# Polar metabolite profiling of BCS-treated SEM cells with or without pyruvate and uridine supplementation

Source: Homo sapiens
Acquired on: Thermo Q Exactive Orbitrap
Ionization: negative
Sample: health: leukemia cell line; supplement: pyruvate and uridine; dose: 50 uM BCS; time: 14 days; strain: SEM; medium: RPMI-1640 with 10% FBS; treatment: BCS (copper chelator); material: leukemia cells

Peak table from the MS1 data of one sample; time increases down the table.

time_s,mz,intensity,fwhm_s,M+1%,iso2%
467,106.996,2.3e5,54,-,-
467,201.040,1.4e5,29,-,-
467,416.947,1.3e5,5,-,-
467,96.977,1.1e5,51,-,-
467,275.979,7.7e4,7,-,-
467,169.051,6.5e4,23,-,-
467,173.118,5.9e4,14,-,-
467,276.016,5.8e4,5,-,-
467,81.046,5.7e4,15,-,-
468,364.991,1.1e6,6,-,-
468,365.993,7.2e5,26,-,-
468,260.992,2.3e5,3,-,-
468,586.993,1.8e5,5,30,-
468,426.070,1.4e5,31,-,-
468,350.976,1.4e5,6,-,-
468,625.951,1.3e5,5,-,-
468,584.976,1.1e5,6,-,-
468,276.987,1.0e5,5,-,-
468,382.063,3.4e5,24,14,-
468,422.004,1.5e5,37,27,-
468,197.978,1.3e5,26,-,-
468,325.998,8.5e4,12,-,-
468,313.004,6.5e4,38,-,-
468,341.832,5.9e4,6,-,-
470,364.052,1.9e5,26,-,-
470,365.036,1.9e5,40,-,-
470,87.009,1.2e6,48,-,-
470,220.179,3.9e5,58,-,-
470,404.044,1.2e5,21,-,-
470,243.051,1.2e5,26,-,-
470,135.945,1.1e5,68,-,-
470,92.022,1.1e5,44,-,-
470,78.919,9.9e4,12,-,-
470,80.917,9.5e4,12,-,-
470,166.040,9.0e4,54,-,-
470,135.971,8.6e4,56,-,-
470,386.035,7.8e4,16,-,-
470,220.147,7.6e4,6,-,-
470,172.958,7.5e4,44,-,-
470,245.043,6.7e4,12,-,-
